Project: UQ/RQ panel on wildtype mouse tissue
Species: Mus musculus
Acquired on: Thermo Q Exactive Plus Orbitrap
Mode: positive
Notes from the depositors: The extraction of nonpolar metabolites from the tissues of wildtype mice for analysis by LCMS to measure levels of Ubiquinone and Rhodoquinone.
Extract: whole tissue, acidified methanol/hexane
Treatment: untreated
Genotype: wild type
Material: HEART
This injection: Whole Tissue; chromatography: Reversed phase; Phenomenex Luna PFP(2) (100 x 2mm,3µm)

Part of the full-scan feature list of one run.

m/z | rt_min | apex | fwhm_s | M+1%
819.589 | 6.04 | 1.3e4 | 5 | -
700.425 | 6.04 | 1.2e4 | 7 | -
955.749 | 6.05 | 2.2e4 | 10 | 42
696.647 | 6.05 | 1.4e4 | 9 | -
651.543 | 6.05 | 1.3e4 | 4 | -
967.660 | 6.06 | 1.8e4 | 5 | -
753.509 | 6.06 | 1.6e4 | 39 | -
858.661 | 6.06 | 1.5e4 | 16 | -
747.526 | 6.06 | 1.2e4 | 14 | -
731.424 | 6.06 | 1.1e4 | 31 | -
892.668 | 6.07 | 2.1e4 | 10 | -
635.454 | 6.07 | 1.9e4 | 7 | -
861.606 | 6.08 | 1.8e4 | 8 | -
601.516 | 6.08 | 1.7e4 | 20 | -
857.655 | 6.08 | 1.6e4 | 4 | -
940.740 | 6.08 | 1.3e4 | 9 | -
799.572 | 6.08 | 1.3e4 | 6 | -
872.745 | 6.08 | 1.1e4 | 12 | -
985.703 | 6.08 | 1.1e4 | 9 | -
975.798 | 6.08 | 1.1e4 | 11 | -
839.644 | 6.11 | 1.1e4 | 10 | -
870.731 | 6.12 | 2.3e4 | 9 | -
635.463 | 6.12 | 1.8e4 | 9 | -
780.643 | 6.12 | 1.2e4 | 9 | -
814.642 | 6.12 | 1.1e4 | 7 | -
723.505 | 6.13 | 1.6e4 | 7 | -
810.551 | 6.13 | 1.6e4 | 18 | -
750.527 | 6.13 | 1.5e4 | 55 | -
786.604 | 6.13 | 1.1e4 | 31 | -
692.618 | 6.14 | 1.9e4 | 16 | 41
757.465 | 6.14 | 1.4e4 | 7 | -
626.583 | 6.15 | 2.0e4 | 28 | 45
865.683 | 6.15 | 1.9e4 | 12 | -
642.605 | 6.15 | 1.5e4 | 5 | -
705.505 | 6.15 | 1.1e4 | 24 | -
611.587 | 6.16 | 2.8e4 | 6 | -
967.680 | 6.16 | 1.8e4 | 10 | -
787.606 | 6.16 | 1.4e4 | 6 | -
942.714 | 6.16 | 1.3e4 | 4 | -
662.611 | 6.16 | 1.3e4 | 18 | -
